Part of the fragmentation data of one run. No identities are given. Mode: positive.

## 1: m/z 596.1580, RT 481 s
s (>25%): m/z 207.066
m (5-25%): m/z 149.023, 149.031, 355.075, 413.124, 561.132
w (<5%): m/z 208.064, 208.074, 413.138, 414.130, 432.296

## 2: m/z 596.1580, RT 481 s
s (>25%): m/z 207.066
m (5-25%): m/z 149.025, 411.223, 413.120, 413.142, 414.143, 432.315
w (<5%): m/z 121.099, 127.043, 149.014, 149.035, 167.041, 171.114, 179.104, 195.103, 208.069, 263.117, 292.123, 346.125, 355.072, 355.087, 374.283, 381.263, 395.128, 407.233, 429.679, 460.274, 490.290, 492.239, 497.265, 511.303, 537.219, 555.183, 561.132, 562.166, 587.308

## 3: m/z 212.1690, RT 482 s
s (>25%): m/z 130.122
m (5-25%): m/z 74.058, 84.958, 105.067, 129.073, 130.131, 131.130, 131.936, 134.110, 142.074, 143.089, 153.027, 155.082, 156.092, 157.102, 170.079, 170.106, 171.058, 182.099, 185.140, 196.115, 197.127
w (<5%): m/z 79.056, 88.077, 121.100, 124.967, 125.975, 141.067, 153.102, 154.074, 155.087, 169.085, 169.109, 170.027, 184.105, 195.158

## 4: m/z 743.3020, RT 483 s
s (>25%): m/z 743.313
w (<5%): m/z 132.051, 179.071, 181.069, 274.224, 295.122, 318.206, 392.690, 407.207, 411.204, 413.203, 453.175, 467.192, 469.750, 471.098, 485.228, 516.336, 579.104, 579.364, 603.803, 607.316, 617.369, 617.688, 627.284, 630.610, 639.294, 647.321, 647.991, 653.335, 687.346, 702.343, 705.371, 721.874, 728.305, 730.330, 737.711

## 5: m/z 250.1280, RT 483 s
s (>25%): m/z 208.115, 221.121, 222.126, 235.135
m (5-25%): m/z 131.095, 220.112, 236.132, 236.144
w (<5%): m/z 93.069, 95.083, 119.089, 121.103, 191.094, 194.100, 200.165, 206.103, 207.105, 208.089, 209.112, 219.115, 234.123, 234.139

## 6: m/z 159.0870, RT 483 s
s (>25%): m/z 105.068, 115.055, 128.061, 129.069, 130.071
m (5-25%): m/z 91.052, 91.060, 92.063, 103.057, 104.058, 116.062, 117.072, 119.085, 127.054, 129.080, 131.087, 143.086, 144.091, 145.098
w (<5%): m/z 77.042, 78.046, 79.052, 81.065, 89.041, 106.079, 119.052, 120.091, 128.073, 131.048, 131.068, 141.064, 142.063, 142.087, 143.072, 144.078, 156.147

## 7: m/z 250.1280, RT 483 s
s (>25%): m/z 208.114, 221.120, 222.128, 235.137
m (5-25%): m/z 209.114, 209.125, 220.115, 234.133, 236.134
w (<5%): m/z 91.058, 131.084, 177.127, 179.093, 187.118, 205.136, 207.114, 219.110, 223.136, 234.125, 236.150

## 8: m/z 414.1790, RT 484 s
s (>25%): m/z 117.074, 119.090, 121.032, 121.103, 137.105, 150.097, 165.130, 187.119, 189.055, 205.119, 209.027, 216.126, 225.112, 236.146, 242.150, 244.034, 247.137, 250.214, 250.224, 256.051, 267.109, 267.151, 277.167, 285.046, 308.081, 310.115, 327.122, 333.164, 333.177, 355.150, 366.259, 373.197, 374.200, 375.161, 396.226, 397.261

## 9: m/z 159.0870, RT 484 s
s (>25%): m/z 105.074, 128.063, 129.071, 130.076, 144.093
m (5-25%): m/z 79.056, 91.053, 103.058, 115.053, 115.065, 116.065, 117.068, 117.964, 119.082, 119.092, 127.055, 130.068, 131.073, 131.083, 131.091, 141.070, 143.068, 144.077, 144.102, 145.061
w (<5%): m/z 76.933, 92.055, 116.055, 126.045, 142.078, 143.088, 145.007, 157.112

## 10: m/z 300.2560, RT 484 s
s (>25%): m/z 100.076
m (5-25%): m/z 282.281
w (<5%): m/z 101.079

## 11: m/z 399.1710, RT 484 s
s (>25%): m/z 327.145
m (5-25%): m/z 85.045, 116.115, 123.120, 131.085, 131.090, 135.114, 143.129, 145.102, 150.096, 151.004, 154.058, 164.062, 167.094, 171.076, 181.169, 197.128, 205.097, 207.121, 208.120, 209.133, 213.097, 231.133, 236.199, 243.154, 253.132, 256.271, 265.145, 281.130, 283.111, 306.203, 311.164, 338.311, 343.186, 353.324, 363.315

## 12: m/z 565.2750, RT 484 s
s (>25%): m/z 191.105, 329.171, 330.220, 373.110, 374.152, 380.709, 384.229, 402.239, 408.143, 433.353, 458.109, 484.757, 536.274, 536.774
m (5-25%): m/z 147.123, 207.069, 234.099, 346.076, 352.702, 364.193, 371.092, 389.331, 391.205, 395.174, 401.242, 402.268, 433.237, 449.227, 463.195, 480.233, 507.374, 521.223, 524.358, 556.788

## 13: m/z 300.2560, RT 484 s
s (>25%): m/z 100.076
m (5-25%): m/z 282.280
w (<5%): m/z 101.078

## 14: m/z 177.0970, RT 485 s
s (>25%): m/z 79.055, 91.055, 105.072, 119.086, 121.103, 129.069
m (5-25%): m/z 77.042, 92.061, 93.071, 93.079, 103.054, 106.078, 107.086, 115.052, 115.058, 117.070, 121.061, 131.090, 133.068, 144.094, 147.079, 149.097
w (<5%): m/z 116.058, 116.070, 128.057, 128.064, 130.071, 130.081, 134.112, 135.082, 135.091, 143.087, 143.098, 152.052, 161.097, 162.107

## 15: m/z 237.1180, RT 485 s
s (>25%): m/z 91.057, 93.071, 105.070, 107.085, 117.073, 119.085, 121.102, 135.082, 144.094, 149.134, 159.118, 177.129
m (5-25%): m/z 79.055, 107.091, 107.099, 108.090, 115.057, 120.098, 121.065, 122.104, 129.068, 130.077, 131.084, 131.094, 133.099, 133.107, 135.121, 136.128, 137.063, 145.097, 149.099, 160.123, 171.021, 222.120, 223.133, 223.144

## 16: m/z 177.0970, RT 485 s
s (>25%): m/z 79.055, 91.055, 93.069, 105.070, 129.073
m (5-25%): m/z 77.037, 77.042, 93.077, 95.086, 103.054, 107.084, 107.089, 115.057, 116.061, 117.071, 119.082, 119.089, 121.070, 121.104, 122.105, 128.072, 130.077, 131.088, 144.095, 147.081, 159.113
w (<5%): m/z 67.053, 77.047, 92.055, 103.060, 108.092, 116.070, 120.090, 122.068, 133.059, 135.081

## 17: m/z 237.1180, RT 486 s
s (>25%): m/z 93.069, 105.071, 107.086, 119.085, 121.102, 159.116, 177.130
m (5-25%): m/z 79.055, 82.028, 91.052, 91.059, 93.078, 103.052, 119.094, 121.064, 121.114, 122.107, 131.081, 131.086, 133.099, 133.106, 135.078, 135.085, 135.113, 135.120, 144.091, 145.099, 149.089, 149.098, 149.139, 177.121, 179.085, 209.121, 210.152, 222.121, 223.130

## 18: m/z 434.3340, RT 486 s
s (>25%): m/z 270.243
m (5-25%): m/z 93.074, 121.067, 121.101, 131.087, 149.093, 149.099, 163.109, 173.139, 203.185, 205.118, 230.093, 236.137, 252.228, 252.238, 253.244, 255.143, 271.252, 326.172, 377.229, 393.233, 398.279
w (<5%): m/z 89.060, 123.081, 127.069, 132.094, 149.132, 159.119, 228.080, 271.241, 299.199, 299.220, 342.262, 352.999, 387.185, 393.204

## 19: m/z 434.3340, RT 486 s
s (>25%): m/z 121.107, 131.087, 149.099, 236.139, 270.236, 270.251
m (5-25%): m/z 91.056, 92.050, 93.072, 105.075, 129.070, 148.066, 149.066, 149.092, 188.060, 189.063, 193.144, 199.076, 212.189, 228.111, 231.139, 236.122, 236.149, 242.176, 252.130, 252.228, 255.167, 262.004, 271.249, 275.129, 320.088, 343.270, 374.235, 375.243, 375.299, 375.311

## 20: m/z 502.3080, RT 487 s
s (>25%): m/z 232.170, 338.211
m (5-25%): m/z 174.093, 233.175, 339.214
w (<5%): m/z 176.107

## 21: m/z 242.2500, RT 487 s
s (>25%): m/z 109.104, 200.107, 212.108, 214.117, 214.132
m (5-25%): m/z 57.069, 77.039, 81.070, 85.100, 95.085, 123.120, 131.079, 137.131, 144.086, 157.088, 173.087, 175.083, 182.096, 184.110, 185.118, 185.126, 186.097, 186.106, 186.124, 186.138, 187.098, 198.087, 199.093, 209.109, 210.133, 213.113, 215.129, 226.119, 226.138, 227.072, 227.134

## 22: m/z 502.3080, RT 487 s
s (>25%): m/z 232.170, 338.211
m (5-25%): m/z 233.172, 339.217
w (<5%): m/z 174.090, 174.099

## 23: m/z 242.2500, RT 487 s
s (>25%): m/z 200.107, 212.106, 214.124
m (5-25%): m/z 81.074, 95.086, 95.094, 109.098, 109.105, 117.066, 123.115, 123.121, 137.129, 172.076, 181.089, 181.095, 183.116, 185.126, 185.131, 186.090, 186.137, 193.196, 196.117, 198.087, 198.098, 199.101, 199.138, 200.119, 201.111, 209.121, 212.119, 226.125, 226.138, 227.128, 227.137, 228.137, 240.137

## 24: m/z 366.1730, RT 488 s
s (>25%): m/z 366.172
m (5-25%): m/z 131.092, 146.103, 147.085, 152.030, 175.151, 177.130, 185.132, 222.142, 235.184, 241.076, 241.088, 242.098, 319.183, 325.172
w (<5%): m/z 105.073, 107.091, 114.124, 123.080, 129.073, 135.113, 159.084, 159.118, 163.096, 196.105, 197.085, 201.093, 215.119, 282.122, 285.046, 298.153, 303.153, 313.223, 325.142, 326.171, 347.026

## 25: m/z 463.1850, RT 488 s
s (>25%): m/z 266.287
m (5-25%): m/z 121.065, 161.102, 171.060, 179.113, 184.207, 214.080, 263.129, 264.124, 282.180, 289.247, 294.145, 297.082, 297.277, 314.154, 318.180, 323.104, 329.121, 360.223, 392.241, 394.209, 403.210, 423.169, 423.202, 445.253
w (<5%): m/z 119.087, 153.062, 179.139, 229.089, 236.161, 272.201, 277.106, 290.161, 316.185, 339.224, 446.345

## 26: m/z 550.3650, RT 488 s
s (>25%): m/z 386.269
m (5-25%): m/z 126.129, 222.150, 261.150, 387.273
w (<5%): m/z 205.086, 243.179, 313.238

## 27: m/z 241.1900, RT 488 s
s (>25%): m/z 200.108, 214.123
m (5-25%): m/z 160.038, 172.075, 186.091, 186.100, 198.096, 199.102, 212.107, 226.126, 227.135
w (<5%): m/z 79.062, 116.145, 129.070, 131.078, 152.066, 156.083, 157.088, 157.099, 158.090, 158.106, 165.002, 168.086, 170.094, 171.116, 172.107, 181.102, 185.104, 185.119, 186.046, 196.114, 198.136, 199.091, 199.132, 212.124, 226.117

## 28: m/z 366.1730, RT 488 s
s (>25%): m/z 91.063, 123.085, 149.066, 204.990, 241.085, 260.223, 366.176
m (5-25%): m/z 95.083, 107.087, 108.082, 123.012, 133.100, 155.137, 156.081, 161.053, 171.119, 172.973, 173.096, 183.128, 191.070, 193.086, 197.102, 202.142, 213.082, 214.083, 219.144, 234.127, 241.095, 244.094, 257.122, 279.115, 281.989, 309.139, 325.146, 326.222, 331.270

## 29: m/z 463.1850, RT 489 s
s (>25%): m/z 266.284
m (5-25%): m/z 128.079, 145.113, 195.076, 375.278, 405.256, 423.168
w (<5%): m/z 100.060, 159.081, 165.044, 180.115, 201.126, 208.104, 217.164, 217.173, 234.115, 246.099, 262.128, 271.162, 279.921, 297.074, 299.228, 300.111, 301.166, 315.111, 331.226, 335.200, 340.083, 341.077, 382.697, 391.227, 405.237, 418.217, 419.241, 428.335, 446.235

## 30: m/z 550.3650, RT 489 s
s (>25%): m/z 386.269
m (5-25%): m/z 222.152, 261.148, 387.272
w (<5%): m/z 205.088, 223.155, 243.174, 283.168, 327.110, 387.288, 472.324, 533.159

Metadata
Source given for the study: cover crops
Preparation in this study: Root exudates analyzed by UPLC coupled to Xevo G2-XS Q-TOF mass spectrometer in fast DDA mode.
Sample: material: root exudate
Title: CoverCrop RootExudates LCMS/MS DDA
Keywords: cover crops
